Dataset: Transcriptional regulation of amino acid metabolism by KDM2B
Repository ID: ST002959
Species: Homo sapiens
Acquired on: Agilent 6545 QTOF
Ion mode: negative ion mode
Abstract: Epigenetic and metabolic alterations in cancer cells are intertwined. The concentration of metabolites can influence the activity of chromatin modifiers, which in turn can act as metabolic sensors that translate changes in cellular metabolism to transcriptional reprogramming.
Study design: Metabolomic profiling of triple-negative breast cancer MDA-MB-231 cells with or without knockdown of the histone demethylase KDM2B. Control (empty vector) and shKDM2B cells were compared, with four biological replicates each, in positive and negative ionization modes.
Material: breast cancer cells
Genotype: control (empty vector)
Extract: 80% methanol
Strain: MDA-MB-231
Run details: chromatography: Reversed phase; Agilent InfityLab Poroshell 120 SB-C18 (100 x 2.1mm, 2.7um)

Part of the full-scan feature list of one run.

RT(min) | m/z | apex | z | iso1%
9.11 | 173.045 | 8.3e4 | - | -
9.12 | 712.310 | 1.3e5 | 2 | 82
9.12 | 573.116 | 9.2e4 | 1 | 35
9.13 | 616.242 | 6.1e4 | 2 | 63
9.14 | 237.035 | 6.0e4 | - | -
9.14 | 281.045 | 3.9e4 | - | -
9.16 | 307.041 | 3.2e5 | - | -
9.16 | 560.234 | 2.3e5 | 2 | 55
9.16 | 342.240 | 1.4e5 | 1 | 17
9.16 | 317.006 | 7.8e4 | - | -
9.16 | 186.998 | 4.9e4 | - | -
9.16 | 190.018 | 3.8e4 | - | -
9.17 | 231.087 | 1.1e5 | - | -
9.17 | 297.036 | 4.1e4 | - | -
9.18 | 247.000 | 2.5e5 | - | -
9.18 | 289.129 | 5.1e4 | - | -
9.19 | 293.007 | 9.0e4 | - | -
9.20 | 1078.046 | 9.7e4 | 2 | 119
9.20 | 478.243 | 4.4e4 | 1 | 23
9.20 | 353.024 | 3.9e4 | - | -
9.21 | 1101.049 | 3.7e4 | 2 | 100
9.22 | 239.092 | 8.7e4 | 1 | 15
9.22 | 710.319 | 3.6e4 | 1 | 37
9.22 | 513.156 | 1.3e5 | 1 | 26
9.23 | 100.075 | 5.3e4 | - | -
9.25 | 173.081 | 1.9e5 | - | -
9.25 | 192.048 | 5.4e4 | - | -
9.25 | 256.155 | 5.2e4 | - | -
9.25 | 259.118 | 4.6e4 | - | -
9.28 | 379.588 | 6.1e4 | - | -
9.28 | 779.432 | 5.9e4 | 1 | 45
9.28 | 265.032 | 5.3e4 | - | -
9.28 | 795.318 | 4.0e4 | 2 | 84
9.29 | 601.298 | 5.0e4 | 1 | 38
9.31 | 234.045 | 5.8e4 | - | -
9.31 | 191.034 | 5.2e4 | - | -
9.36 | 189.931 | 3.8e4 | - | -
9.38 | 276.992 | 3.2e5 | - | -
9.38 | 513.156 | 1.8e5 | 1 | 25
9.38 | 258.171 | 7.3e4 | - | -
9.38 | 353.117 | 7.2e4 | - | -
9.38 | 345.086 | 4.4e4 | - | -
9.38 | 179.034 | 4.1e4 | - | -
9.40 | 343.139 | 3.4e5 | 1 | 18
9.40 | 310.112 | 5.6e4 | - | -
9.40 | 230.137 | 5.1e4 | - | -
9.40 | 419.090 | 5.0e4 | 1 | 22
9.40 | 273.125 | 4.5e4 | - | -
9.42 | 479.160 | 8.0e4 | 1 | 18
9.43 | 283.021 | 5.7e4 | - | -
9.43 | 521.261 | 5.2e4 | - | -
9.44 | 364.188 | 2.6e5 | 1 | 21
9.46 | 315.145 | 6.1e4 | 1 | 18
9.48 | 228.990 | 1.6e5 | - | -
9.48 | 200.128 | 1.4e5 | - | -
9.48 | 1051.530 | 1.2e5 | 2 | 119
9.48 | 273.135 | 3.6e4 | - | -
9.49 | 334.997 | 6.8e4 | - | -
9.50 | 209.003 | 1.7e5 | - | -
9.50 | 187.097 | 6.1e4 | - | -
9.50 | 406.198 | 4.3e4 | - | -
9.51 | 609.260 | 2.2e5 | 2 | 68
9.52 | 375.100 | 9.7e4 | 1 | 25
9.53 | 343.089 | 2.1e5 | 1 | 20
9.53 | 176.997 | 1.5e5 | - | -
9.53 | 243.006 | 3.6e4 | - | -
9.54 | 289.012 | 8.3e4 | - | -
9.55 | 191.034 | 5.3e4 | - | -
9.56 | 513.156 | 1.0e5 | 1 | 34
9.56 | 206.988 | 7.5e4 | - | -
9.56 | 269.006 | 6.5e4 | - | -
9.56 | 451.025 | 5.2e4 | 1 | 26
9.56 | 509.247 | 3.8e4 | 1 | 36
9.56 | 387.078 | 1.2e5 | 1 | 22
9.57 | 373.084 | 1.5e5 | 1 | 20
9.57 | 273.125 | 4.8e4 | - | -
9.57 | 206.033 | 3.6e4 | - | -
9.58 | 379.097 | 2.5e5 | 1 | 17
9.58 | 258.171 | 6.4e4 | - | -
9.58 | 324.993 | 6.1e4 | - | -
9.58 | 1160.607 | 4.2e4 | 2 | 112
9.58 | 703.211 | 4.2e4 | 1 | 34
9.60 | 255.026 | 1.4e5 | - | -
9.60 | 231.050 | 1.1e5 | - | -
9.61 | 333.018 | 1.1e5 | - | -
9.61 | 331.022 | 6.2e4 | - | -
9.62 | 189.931 | 4.2e4 | - | -
9.63 | 165.037 | 4.9e4 | - | -
9.64 | 361.150 | 5.1e4 | 1 | 20
9.64 | 745.800 | 3.8e4 | 2 | 58
9.64 | 317.124 | 3.6e4 | - | -
9.65 | 281.005 | 4.7e4 | - | -
9.65 | 189.112 | 4.0e4 | - | -
9.66 | 211.097 | 6.1e4 | - | -
9.66 | 267.011 | 5.4e4 | - | -
9.66 | 405.001 | 4.5e4 | - | -
9.67 | 265.010 | 5.2e4 | - | -
9.67 | 866.355 | 9.9e4 | 2 | 78
9.67 | 257.140 | 6.4e4 | 1 | 19
9.69 | 265.032 | 5.7e4 | - | -
9.69 | 438.134 | 5.4e4 | 1 | 18
9.70 | 243.123 | 1.4e5 | 1 | 12
9.71 | 294.982 | 4.3e4 | - | -
9.72 | 477.273 | 1.7e5 | 1 | 28
9.73 | 241.010 | 2.9e5 | - | -
9.75 | 356.255 | 4.6e4 | 1 | 21
9.75 | 511.133 | 4.4e4 | 1 | 18
9.76 | 891.464 | 1.3e5 | 2 | 91
9.76 | 914.466 | 7.9e4 | 2 | 101
9.76 | 909.454 | 3.8e4 | 2 | 77
9.79 | 563.728 | 7.9e4 | 2 | 61
9.80 | 256.155 | 8.8e4 | - | -
9.80 | 408.124 | 4.8e4 | - | -
9.81 | 229.108 | 4.6e4 | - | -
9.81 | 285.016 | 5.7e4 | - | -
9.82 | 245.139 | 4.4e4 | - | -
9.84 | 188.997 | 4.7e4 | - | -
9.85 | 285.000 | 5.1e4 | - | -
9.90 | 231.123 | 2.1e5 | - | -
9.90 | 145.086 | 1.9e5 | - | -
9.90 | 336.193 | 6.0e4 | 1 | 14
9.90 | 213.113 | 4.3e4 | 1 | 16
9.90 | 379.003 | 3.9e4 | - | -
9.90 | 397.013 | 3.8e4 | - | -
9.92 | 766.406 | 3.6e4 | 1 | 50
9.93 | 285.016 | 5.6e4 | - | -
9.94 | 315.027 | 8.3e4 | - | -
9.94 | 125.096 | 6.8e4 | - | -
9.96 | 243.006 | 4.1e4 | - | -
9.97 | 379.143 | 5.1e4 | 1 | 19
9.97 | 299.016 | 5.8e4 | - | -
9.97 | 361.151 | 4.7e4 | 1 | 27
9.98 | 245.001 | 1.3e5 | - | -
9.99 | 335.013 | 5.9e4 | - | -
10.00 | 371.059 | 9.4e4 | 1 | 21
10.00 | 825.920 | 1.4e5 | 2 | 90
10.00 | 345.038 | 4.1e4 | - | -
10.01 | 310.002 | 3.9e4 | - | -
10.02 | 210.999 | 5.4e4 | - | -
10.02 | 245.139 | 4.5e4 | - | -
10.03 | 421.037 | 2.9e5 | 1 | 22
10.03 | 375.030 | 9.5e4 | 1 | 14
10.03 | 411.009 | 7.7e4 | 1 | 19
10.03 | 191.034 | 7.6e4 | - | -
10.03 | 434.083 | 5.8e4 | - | -
10.03 | 498.980 | 5.3e4 | 1 | 26
10.03 | 724.132 | 4.7e4 | 1 | 40
10.04 | 285.016 | 5.8e4 | - | -
10.04 | 437.007 | 3.9e4 | - | -
10.04 | 483.008 | 3.7e4 | - | -
10.05 | 237.077 | 1.7e5 | - | -
10.05 | 189.018 | 5.2e4 | - | -
10.06 | 379.040 | 3.6e4 | - | -
10.07 | 466.166 | 8.7e4 | 1 | 21
10.07 | 269.042 | 5.6e4 | - | -
10.11 | 265.010 | 6.0e4 | - | -
10.11 | 964.948 | 3.6e4 | 2 | 83
10.12 | 203.128 | 7.7e4 | - | -
10.12 | 206.033 | 3.6e4 | - | -
10.13 | 255.026 | 1.6e5 | 1 | 9
10.13 | 173.044 | 9.5e4 | - | -
10.13 | 334.998 | 6.8e4 | - | -
10.13 | 803.841 | 3.9e4 | 2 | 90
10.14 | 259.118 | 5.8e4 | - | -
10.15 | 279.007 | 2.2e5 | - | -
10.15 | 301.012 | 1.1e5 | - | -
10.16 | 490.088 | 1.9e5 | 1 | 24
10.16 | 476.093 | 1.8e5 | 1 | 22
10.16 | 349.013 | 9.2e4 | - | -
10.16 | 522.101 | 4.6e4 | - | -
10.17 | 376.134 | 4.5e4 | - | -
10.17 | 508.031 | 3.7e4 | - | -
10.17 | 423.030 | 3.6e4 | - | -
10.18 | 319.002 | 1.4e5 | - | -
10.18 | 390.240 | 6.7e4 | 1 | 31
10.18 | 901.438 | 6.5e4 | 2 | 93
10.19 | 265.032 | 5.5e4 | - | -
10.21 | 448.155 | 6.0e4 | - | -
10.21 | 479.167 | 5.2e4 | 1 | 27
10.21 | 188.997 | 4.4e4 | - | -
10.22 | 243.124 | 1.8e5 | 1 | 12
10.22 | 526.132 | 7.3e4 | 1 | 27
10.22 | 461.167 | 4.6e4 | 1 | 31
10.22 | 379.003 | 4.4e4 | - | -
10.23 | 194.045 | 2.9e5 | - | -
10.25 | 257.140 | 1.6e5 | 1 | 19
10.25 | 253.010 | 8.0e4 | - | -
10.26 | 188.932 | 4.1e4 | - | -
10.29 | 949.409 | 5.3e4 | 1 | 58
10.29 | 245.103 | 4.4e4 | - | -
10.31 | 325.013 | 7.5e4 | - | -
10.31 | 448.154 | 6.7e4 | 1 | 26
10.31 | 345.038 | 3.7e4 | - | -
10.32 | 281.006 | 4.9e4 | - | -
10.34 | 268.985 | 9.8e4 | - | -
10.35 | 267.091 | 1.6e5 | 1 | 12
10.36 | 324.017 | 3.6e4 | - | -
10.38 | 297.017 | 4.1e4 | - | -
10.39 | 188.997 | 4.0e4 | - | -
10.40 | 242.986 | 3.9e4 | - | -
10.41 | 409.014 | 3.6e4 | - | -
10.41 | 229.108 | 5.8e4 | - | -
10.43 | 379.039 | 4.5e4 | - | -
10.47 | 245.103 | 1.7e5 | - | -
10.49 | 201.113 | 1.0e5 | - | -
10.49 | 379.003 | 5.2e4 | 1 | 12
10.50 | 769.423 | 1.6e5 | 2 | 84
10.50 | 367.003 | 9.6e4 | - | -
10.50 | 384.994 | 6.3e4 | 1 | 12
10.50 | 787.412 | 6.1e4 | 2 | 82
10.51 | 321.018 | 1.1e5 | - | -
10.51 | 317.023 | 5.9e4 | - | -
10.52 | 375.166 | 1.7e5 | 1 | 22
10.55 | 297.017 | 4.6e4 | - | -
10.57 | 526.132 | 7.4e4 | 1 | 21
10.57 | 377.025 | 3.9e4 | - | -
10.59 | 459.011 | 3.8e4 | - | -
10.59 | 188.932 | 3.9e4 | - | -
10.60 | 324.993 | 6.8e4 | - | -
10.60 | 429.037 | 3.8e4 | - | -
10.61 | 258.171 | 8.0e4 | - | -
10.65 | 257.140 | 1.1e5 | - | -
10.65 | 377.025 | 4.0e4 | - | -
10.67 | 229.144 | 1.5e5 | - | -
10.67 | 680.317 | 6.5e4 | 2 | 83
10.67 | 511.133 | 4.8e4 | 1 | 21
10.67 | 281.006 | 4.4e4 | - | -
10.69 | 385.031 | 5.3e4 | - | -
10.70 | 333.018 | 1.4e5 | - | -
10.70 | 677.344 | 3.6e4 | 2 | 104
10.71 | 343.022 | 4.5e4 | - | -
10.71 | 447.012 | 4.1e4 | - | -
10.72 | 475.183 | 1.1e5 | - | -
10.72 | 317.007 | 6.5e4 | - | -
10.73 | 526.132 | 1.4e5 | 1 | 29
10.74 | 267.006 | 5.5e4 | - | -
10.75 | 255.070 | 1.6e5 | 1 | 12
10.75 | 188.932 | 4.3e4 | - | -
10.75 | 154.992 | 4.1e4 | - | -
10.75 | 409.014 | 3.7e4 | - | -
10.76 | 265.995 | 4.2e4 | - | -
10.76 | 157.050 | 4.2e4 | - | -
10.77 | 281.045 | 5.2e4 | - | -
10.78 | 735.866 | 1.1e5 | 2 | 92
10.78 | 353.024 | 8.5e4 | - | -
10.79 | 461.026 | 3.8e4 | - | -
10.80 | 320.998 | 9.3e4 | - | -
10.80 | 360.239 | 6.3e4 | 1 | 16
10.81 | 285.016 | 6.7e4 | - | -
10.82 | 365.118 | 2.7e5 | 1 | 19
10.82 | 229.053 | 1.2e5 | - | -
10.85 | 102.955 | 1.4e5 | - | -
10.86 | 459.011 | 3.6e4 | - | -
10.87 | 477.038 | 4.5e4 | - | -
10.87 | 375.028 | 4.2e4 | - | -
10.88 | 941.441 | 5.3e4 | 1 | 41
10.90 | 325.013 | 9.3e4 | - | -
10.90 | 343.003 | 6.9e4 | - | -
10.91 | 287.032 | 1.0e5 | - | -
10.91 | 259.155 | 5.4e4 | - | -
10.91 | 356.024 | 4.4e4 | - | -
10.91 | 375.165 | 3.6e4 | - | -
10.92 | 723.429 | 7.1e4 | 1 | 41
10.92 | 317.023 | 7.5e4 | - | -
10.92 | 157.015 | 4.3e4 | - | -
10.94 | 476.093 | 3.7e5 | 1 | 17
10.94 | 355.020 | 3.4e5 | - | -
10.94 | 238.994 | 2.0e5 | 1 | 8
10.94 | 490.088 | 1.3e5 | - | -
10.94 | 254.031 | 9.7e4 | - | -
10.94 | 909.228 | 9.0e4 | 1 | 40
10.94 | 821.419 | 8.6e4 | 1 | 39
10.94 | 508.030 | 8.3e4 | - | -
10.94 | 268.985 | 5.4e4 | - | -
10.94 | 492.085 | 4.3e4 | - | -
10.94 | 409.051 | 3.8e4 | - | -
10.95 | 365.024 | 1.1e5 | 1 | 13
10.95 | 376.134 | 9.9e4 | - | -
10.95 | 242.985 | 7.0e4 | - | -
10.95 | 522.100 | 5.5e4 | - | -
10.95 | 171.102 | 3.6e4 | - | -
10.95 | 310.997 | 1.5e5 | - | -
10.95 | 526.166 | 1.3e5 | 1 | 25
10.95 | 292.987 | 7.6e4 | - | -
10.95 | 538.064 | 5.7e4 | - | -
10.95 | 377.044 | 4.1e4 | - | -
10.95 | 206.016 | 3.8e4 | - | -
10.96 | 228.990 | 6.4e4 | - | -
10.98 | 323.014 | 3.4e5 | - | -
10.98 | 246.981 | 1.7e5 | - | -
10.98 | 255.026 | 1.3e5 | - | -
10.98 | 423.124 | 6.9e4 | 1 | 22
10.99 | 224.071 | 3.8e4 | - | -
11.00 | 301.012 | 9.3e4 | - | -
11.00 | 407.035 | 3.7e4 | - | -
11.01 | 339.008 | 1.6e5 | - | -
11.01 | 320.998 | 1.0e5 | - | -
11.01 | 357.102 | 4.9e4 | - | -
11.01 | 207.029 | 3.6e4 | - | -
11.02 | 313.012 | 7.5e4 | - | -
11.02 | 384.994 | 6.6e4 | - | -
11.03 | 259.118 | 4.1e4 | - | -
11.05 | 768.853 | 6.6e4 | 2 | 65
11.05 | 345.018 | 5.8e4 | - | -
11.05 | 187.097 | 5.0e4 | - | -
11.06 | 351.009 | 1.9e5 | - | -
11.06 | 303.008 | 1.1e5 | - | -
11.06 | 363.029 | 6.6e4 | - | -
11.06 | 206.016 | 4.4e4 | - | -
11.08 | 409.014 | 3.7e4 | - | -
11.09 | 245.139 | 2.0e5 | - | -
11.09 | 222.999 | 1.3e5 | - | -
11.09 | 287.140 | 7.7e4 | 1 | 17
11.10 | 294.982 | 2.9e5 | - | -
11.10 | 281.005 | 5.8e4 | - | -
11.10 | 423.124 | 4.1e4 | 1 | 23
11.10 | 224.994 | 7.5e4 | 1 | 9
11.10 | 298.996 | 6.4e4 | - | -
11.10 | 243.160 | 5.6e4 | - | -
11.10 | 418.996 | 5.5e4 | - | -
11.10 | 459.047 | 4.3e4 | - | -
11.11 | 202.019 | 4.3e4 | - | -
11.12 | 250.994 | 8.9e4 | - | -
11.13 | 288.992 | 1.0e5 | - | -
11.14 | 259.155 | 6.7e4 | 1 | 17
11.14 | 227.128 | 6.2e4 | - | -
11.14 | 188.932 | 5.1e4 | - | -
11.15 | 374.990 | 4.3e4 | - | -
11.15 | 461.192 | 4.3e4 | - | -
11.16 | 192.928 | 8.0e4 | - | -
11.17 | 367.020 | 8.3e4 | - | -
11.17 | 409.050 | 4.0e4 | - | -
11.18 | 273.017 | 3.1e5 | - | -
11.18 | 273.135 | 8.9e4 | - | -
11.20 | 236.096 | 1.6e5 | - | -
11.20 | 345.156 | 4.0e4 | - | -
11.21 | 479.017 | 4.2e4 | - | -
11.22 | 344.979 | 6.5e4 | - | -
11.24 | 258.171 | 1.1e5 | - | -
11.24 | 207.004 | 4.5e4 | - | -
11.24 | 255.160 | 3.8e4 | - | -
11.27 | 365.023 | 1.2e5 | 1 | 12
11.27 | 186.998 | 5.4e4 | - | -
11.27 | 697.872 | 4.0e4 | 2 | 96
11.28 | 267.077 | 1.9e5 | 1 | 19
11.28 | 303.055 | 1.5e5 | - | -
11.28 | 281.045 | 6.0e4 | - | -
11.28 | 189.931 | 5.0e4 | - | -
11.29 | 120.044 | 8.3e4 | - | -
11.29 | 164.926 | 8.1e4 | - | -
11.29 | 377.025 | 4.7e4 | - | -
11.29 | 406.997 | 4.3e4 | - | -
11.29 | 439.040 | 3.7e4 | - | -
11.31 | 247.028 | 1.2e5 | - | -
11.31 | 197.002 | 3.9e4 | - | -
11.35 | 257.139 | 2.7e5 | 1 | 14
11.38 | 289.009 | 7.4e4 | - | -
11.40 | 413.025 | 9.8e4 | 1 | 21
11.40 | 713.401 | 8.0e4 | 1 | 39
11.40 | 376.986 | 6.5e4 | - | -
11.40 | 259.118 | 4.3e4 | - | -
11.40 | 207.029 | 4.2e4 | - | -
11.40 | 271.155 | 3.9e4 | 1 | 22
11.40 | 381.019 | 9.7e4 | - | -
11.40 | 389.181 | 7.0e4 | 1 | 17
11.40 | 229.009 | 6.9e4 | - | -
11.40 | 187.097 | 5.8e4 | - | -
11.40 | 469.013 | 4.8e4 | - | -
11.41 | 324.993 | 1.1e5 | - | -
11.41 | 367.020 | 9.3e4 | - | -
11.41 | 287.198 | 3.8e4 | - | -
11.41 | 214.993 | 3.6e4 | - | -
11.42 | 185.117 | 4.6e4 | - | -
11.42 | 346.056 | 4.0e4 | - | -
11.43 | 177.018 | 1.2e5 | - | -
11.43 | 347.033 | 8.2e4 | - | -
11.43 | 298.996 | 6.0e4 | - | -
11.44 | 215.128 | 5.1e4 | - | -
11.45 | 319.038 | 1.5e5 | - | -
11.45 | 331.002 | 8.5e4 | - | -
11.45 | 244.985 | 7.2e4 | - | -
11.45 | 107.014 | 5.8e4 | - | -
11.46 | 221.129 | 2.2e5 | 1 | 14
11.46 | 417.000 | 1.1e5 | - | -
11.46 | 267.135 | 8.0e4 | 1 | 15
11.46 | 311.013 | 7.2e4 | - | -
11.47 | 387.026 | 2.7e5 | - | -
11.47 | 395.015 | 6.9e4 | - | -
11.47 | 178.123 | 5.2e4 | - | -
11.47 | 473.026 | 4.9e4 | - | -
11.48 | 223.097 | 2.2e5 | 1 | 15
11.48 | 427.041 | 6.9e4 | - | -
11.49 | 228.990 | 5.4e4 | - | -
11.49 | 315.181 | 3.7e4 | - | -
11.50 | 367.020 | 1.0e5 | - | -
11.50 | 379.040 | 7.4e4 | - | -
11.50 | 189.035 | 6.6e4 | - | -
11.50 | 293.004 | 5.4e4 | - | -
11.51 | 273.135 | 5.5e4 | - | -
11.52 | 487.005 | 4.4e4 | - | -
